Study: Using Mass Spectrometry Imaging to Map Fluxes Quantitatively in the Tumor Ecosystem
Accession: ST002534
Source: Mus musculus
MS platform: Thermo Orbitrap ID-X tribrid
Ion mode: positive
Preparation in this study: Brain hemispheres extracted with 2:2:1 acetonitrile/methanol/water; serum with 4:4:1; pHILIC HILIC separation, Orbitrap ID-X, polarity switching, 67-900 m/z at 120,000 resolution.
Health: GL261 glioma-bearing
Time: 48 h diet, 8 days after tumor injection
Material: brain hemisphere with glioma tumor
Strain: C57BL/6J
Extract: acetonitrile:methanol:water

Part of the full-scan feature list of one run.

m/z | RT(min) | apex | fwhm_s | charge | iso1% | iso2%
258.663 | 8.69 | 4.0e3 | 15 | - | - | -
438.855 | 8.69 | 3.1e3 | 8 | - | - | -
159.113 | 8.69 | 3.1e3 | 29 | - | - | -
87.044 | 8.72 | 6.9e3 | 17 | - | - | -
113.107 | 8.72 | 6.7e3 | 19 | - | - | -
84.044 | 8.72 | 5.6e3 | 25 | - | - | -
103.075 | 8.72 | 5.3e3 | 12 | - | - | -
306.075 | 8.72 | 4.5e3 | 8 | - | - | -
150.055 | 8.72 | 4.4e3 | 10 | - | - | -
553.846 | 8.72 | 3.4e3 | 42 | - | - | -
127.087 | 8.72 | 2.8e3 | 44 | - | - | -
121.086 | 8.76 | 9.7e3 | 19 | - | - | -
114.091 | 8.76 | 8.7e3 | 38 | - | - | -
152.071 | 8.76 | 8.0e3 | 8 | - | - | -
406.146 | 8.76 | 7.8e3 | 12 | - | - | -
86.060 | 8.76 | 6.4e3 | 8 | - | - | -
245.027 | 8.76 | 6.3e3 | 10 | - | - | -
276.196 | 8.76 | 3.4e3 | 79 | - | - | -
102.128 | 8.79 | 7.7e4 | 8 | - | - | -
714.914 | 8.79 | 9.7e3 | 10 | - | - | -
131.118 | 8.79 | 9.3e3 | 19 | - | - | -
112.050 | 8.79 | 7.4e3 | 10 | - | - | -
139.123 | 8.79 | 6.5e3 | 14 | - | - | -
372.114 | 8.79 | 5.3e3 | 8 | - | - | -
132.056 | 8.79 | 4.2e3 | 23 | - | - | -
144.065 | 8.79 | 3.1e3 | 12 | - | - | -
516.967 | 8.82 | 5.8e4 | 10 | 1 | 10 | -
341.003 | 8.82 | 4.4e4 | 10 | - | - | -
692.932 | 8.82 | 2.1e4 | 12 | - | - | -
498.957 | 8.82 | 1.3e4 | 10 | - | - | -
538.950 | 8.82 | 1.1e4 | 10 | - | - | -
206.152 | 8.82 | 1.1e4 | 12 | - | - | -
147.076 | 8.82 | 1.1e4 | 21 | - | - | -
362.985 | 8.82 | 8.9e3 | 10 | - | - | -
527.034 | 8.82 | 8.6e3 | 10 | - | - | -
540.913 | 8.82 | 8.4e3 | 12 | - | - | -
716.877 | 8.82 | 8.0e3 | 10 | - | - | -
123.100 | 8.82 | 7.9e3 | 17 | - | - | -
868.895 | 8.82 | 4.6e3 | 8 | - | - | -
90.055 | 8.82 | 3.9e3 | 25 | - | - | -
400.970 | 8.82 | 3.6e3 | 8 | - | - | -
133.063 | 8.82 | 3.0e3 | 15 | - | - | -
95.060 | 8.85 | 8.3e3 | 33 | - | - | -
171.149 | 8.85 | 5.8e3 | 42 | - | - | -
134.118 | 8.85 | 5.3e3 | 17 | - | - | -
116.002 | 8.85 | 4.0e3 | 15 | - | - | -
107.060 | 8.85 | 3.0e3 | 19 | - | - | -
104.106 | 8.89 | 8.0e4 | 8 | - | - | -
79.042 | 8.89 | 7.3e4 | 44 | - | - | -
74.096 | 8.89 | 7.0e4 | 33 | - | - | -
145.134 | 8.89 | 1.8e4 | 29 | - | - | -
86.060 | 8.89 | 6.5e3 | 10 | - | - | -
106.053 | 8.89 | 3.9e3 | 10 | - | - | -
112.050 | 8.92 | 1.0e4 | 8 | - | - | -
424.102 | 8.92 | 6.4e3 | 10 | - | - | -
157.080 | 8.92 | 5.7e3 | 40 | - | - | -
137.060 | 8.92 | 3.5e3 | 31 | - | - | -
260.197 | 8.95 | 4.8e4 | 12 | 1 | 14 | -
98.984 | 8.95 | 4.2e4 | 21 | - | - | -
353.003 | 8.95 | 1.9e4 | 11 | - | - | -
662.027 | 8.95 | 9.5e3 | 6 | - | - | -
371.014 | 8.95 | 8.6e3 | 8 | - | - | -
546.978 | 8.95 | 7.8e3 | 8 | - | - | -
486.063 | 8.95 | 7.5e3 | 10 | - | - | -
270.148 | 8.95 | 5.5e3 | 50 | - | - | -
100.112 | 8.95 | 5.4e3 | 21 | - | - | -
640.046 | 8.98 | 5.6e4 | 10 | - | - | -
110.071 | 8.98 | 4.5e4 | 19 | - | - | -
266.966 | 8.98 | 2.0e4 | 11 | - | - | -
442.930 | 8.98 | 1.2e4 | 10 | - | - | -
816.009 | 8.98 | 8.6e3 | 10 | - | - | -
86.060 | 8.98 | 8.1e3 | 15 | - | - | -
139.123 | 8.98 | 6.0e3 | 19 | - | - | -
86.096 | 8.98 | 5.6e3 | 17 | - | - | -
111.092 | 8.98 | 4.9e3 | 42 | - | - | -
105.104 | 9.01 | 1.8e4 | 8 | - | - | -
72.081 | 9.01 | 6.2e3 | 19 | - | - | -
92.036 | 9.05 | 6.5e4 | 34 | - | - | -
340.019 | 9.05 | 1.2e4 | 8 | - | - | -
83.060 | 9.05 | 1.1e4 | 9 | - | - | -
121.966 | 9.05 | 9.9e3 | 40 | - | - | -
84.044 | 9.05 | 5.8e3 | 15 | - | - | -
456.909 | 9.05 | 5.2e3 | 34 | - | - | -
104.103 | 9.08 | 4.7e4 | 9 | - | - | -
552.845 | 9.08 | 4.7e4 | 233 | - | - | -
728.809 | 9.08 | 2.3e4 | 30 | - | - | -
750.791 | 9.08 | 1.5e4 | 23 | - | - | -
104.100 | 9.08 | 1.3e4 | 19 | - | - | -
104.080 | 9.08 | 1.2e4 | 15 | - | - | -
880.828 | 9.08 | 1.2e4 | 13 | - | - | -
88.076 | 9.08 | 1.1e4 | 17 | - | - | -
104.133 | 9.08 | 1.0e4 | 15 | - | - | -
121.086 | 9.08 | 1.0e4 | 17 | - | - | -
104.097 | 9.08 | 9.9e3 | 13 | - | - | -
132.076 | 9.08 | 8.7e3 | 11 | - | - | -
714.811 | 9.08 | 8.1e3 | 17 | - | - | -
612.812 | 9.08 | 7.5e3 | 148 | - | - | -
131.117 | 9.08 | 7.0e3 | 21 | - | - | -
104.092 | 9.08 | 6.3e3 | 13 | - | - | -
116.071 | 9.08 | 6.0e3 | 29 | - | - | -
89.060 | 9.08 | 5.8e3 | 52 | - | - | -
222.149 | 9.08 | 5.8e3 | 13 | - | - | -
406.146 | 9.08 | 5.7e3 | 8 | - | - | -
241.155 | 9.08 | 4.7e3 | 21 | - | - | -
105.104 | 9.11 | 5.0e4 | 9 | - | - | -
173.477 | 9.11 | 4.0e4 | 15 | - | - | -
105.109 | 9.11 | 3.5e4 | 11 | - | - | -
100.076 | 9.11 | 8.6e3 | 64 | - | - | -
104.139 | 9.11 | 7.3e3 | 9 | - | - | -
104.094 | 9.11 | 7.0e3 | 13 | - | - | -
116.143 | 9.11 | 6.5e3 | 17 | - | - | -
104.076 | 9.11 | 6.2e3 | 15 | - | - | -
104.088 | 9.11 | 5.6e3 | 15 | - | - | -
104.081 | 9.11 | 5.4e3 | 19 | - | - | -
104.425 | 9.11 | 5.0e3 | 15 | - | - | -
572.850 | 9.11 | 4.4e3 | 29 | - | - | -
104.084 | 9.11 | 4.1e3 | 13 | - | - | -
118.123 | 9.11 | 3.9e3 | 30 | - | - | -
202.228 | 9.11 | 3.5e3 | 42 | - | - | -
86.096 | 9.14 | 1.6e4 | 9 | - | - | -
87.044 | 9.14 | 1.3e4 | 9 | - | - | -
699.962 | 9.14 | 1.1e4 | 8 | - | - | -
598.068 | 9.14 | 7.3e3 | 8 | - | - | -
97.991 | 9.14 | 5.8e3 | 36 | - | - | -
148.060 | 9.14 | 5.3e3 | 40 | - | - | -
523.998 | 9.17 | 5.4e4 | 11 | - | - | -
90.091 | 9.17 | 1.9e4 | 46 | - | - | -
138.091 | 9.17 | 1.6e4 | 8 | - | - | -
145.134 | 9.17 | 1.4e4 | 15 | - | - | -
93.045 | 9.17 | 1.3e4 | 42 | - | - | -
130.050 | 9.17 | 1.1e4 | 11 | - | - | -
95.060 | 9.17 | 7.4e3 | 15 | - | - | -
104.119 | 9.17 | 7.0e3 | 15 | - | - | -
104.074 | 9.17 | 5.6e3 | 13 | - | - | -
103.789 | 9.17 | 4.8e3 | 13 | - | - | -
173.478 | 9.20 | 3.5e4 | 9 | - | - | -
341.003 | 9.20 | 3.0e4 | 9 | - | - | -
131.118 | 9.20 | 2.0e4 | 19 | - | - | -
104.098 | 9.20 | 9.5e3 | 13 | - | - | -
109.076 | 9.20 | 6.8e3 | 23 | - | - | -
792.747 | 9.20 | 5.4e3 | 33 | - | - | -
516.967 | 9.20 | 4.5e3 | 13 | - | - | -
198.950 | 9.23 | 1.4e4 | 25 | - | - | -
83.060 | 9.23 | 1.2e4 | 25 | - | - | -
126.102 | 9.23 | 1.2e4 | 10 | - | - | -
86.096 | 9.23 | 5.8e3 | 11 | - | - | -
104.037 | 9.27 | 7.1e3 | 15 | - | - | -
115.087 | 9.27 | 6.6e3 | 48 | - | - | -
103.075 | 9.27 | 6.1e3 | 12 | - | - | -
164.128 | 9.30 | 1.6e4 | 15 | - | - | -
190.107 | 9.30 | 6.8e3 | 10 | - | - | -
116.002 | 9.30 | 4.6e3 | 15 | - | - | -
103.131 | 9.30 | 3.7e3 | 14 | - | - | -
614.773 | 9.30 | 3.1e3 | 17 | - | - | -
114.066 | 9.33 | 4.5e4 | 45 | - | - | -
98.984 | 9.33 | 3.5e4 | 228 | - | - | -
114.091 | 9.33 | 1.4e4 | 19 | - | - | -
130.159 | 9.33 | 1.4e4 | 8 | - | - | -
152.071 | 9.33 | 1.2e4 | 15 | - | - | -
121.086 | 9.33 | 1.0e4 | 23 | - | - | -
87.044 | 9.33 | 1.0e4 | 27 | - | - | -
116.143 | 9.33 | 8.1e3 | 8 | - | - | -
265.112 | 9.33 | 7.1e3 | 12 | - | - | -
84.044 | 9.33 | 5.9e3 | 19 | - | - | -
132.102 | 9.33 | 5.4e3 | 15 | - | - | -
134.118 | 9.33 | 4.5e3 | 17 | - | - | -
132.056 | 9.33 | 4.0e3 | 13 | - | - | -
166.086 | 9.33 | 3.9e3 | 12 | - | - | -
112.076 | 9.33 | 2.8e3 | 21 | - | - | -
81.045 | 9.36 | 5.9e4 | 38 | - | - | -
110.071 | 9.36 | 4.6e4 | 50 | - | - | -
126.103 | 9.36 | 2.6e4 | 16 | - | - | -
109.076 | 9.36 | 2.3e4 | 21 | - | - | -
80.049 | 9.36 | 1.7e4 | 103 | - | - | -
104.037 | 9.36 | 1.6e4 | 53 | - | - | -
178.975 | 9.36 | 1.3e4 | 35 | - | - | -
121.966 | 9.36 | 1.0e4 | 18 | - | - | -
95.060 | 9.36 | 7.7e3 | 31 | - | - | -
89.060 | 9.36 | 6.6e3 | 21 | - | - | -
123.100 | 9.36 | 5.5e3 | 12 | - | - | -
157.028 | 9.36 | 5.1e3 | 63 | - | - | -
150.055 | 9.36 | 4.8e3 | 21 | - | - | -
132.065 | 9.36 | 3.9e3 | 74 | - | - | -
222.149 | 9.36 | 3.4e3 | 25 | - | - | -
118.065 | 9.36 | 3.4e3 | 21 | - | - | -
129.066 | 9.36 | 2.8e3 | 27 | - | - | -
240.142 | 9.36 | 2.7e3 | 35 | - | - | -
212.092 | 9.39 | 4.5e4 | 17 | 1 | 13 | -
393.907 | 9.39 | 8.9e3 | 181 | - | - | -
175.144 | 9.39 | 8.5e3 | 10 | - | - | -
188.070 | 9.39 | 5.0e3 | 45 | - | - | -
234.077 | 9.39 | 3.9e3 | 45 | - | - | -
151.087 | 9.39 | 2.9e3 | 21 | - | - | -
228.195 | 9.39 | 2.7e3 | 13 | - | - | -
374.910 | 9.43 | 3.6e3 | 12 | - | - | -
280.994 | 9.43 | 3.6e3 | 62 | - | - | -
102.128 | 9.46 | 5.3e4 | 33 | - | - | -
184.073 | 9.46 | 1.4e4 | 8 | - | - | -
130.050 | 9.46 | 9.0e3 | 64 | - | - | -
158.154 | 9.46 | 7.1e3 | 16 | - | - | -
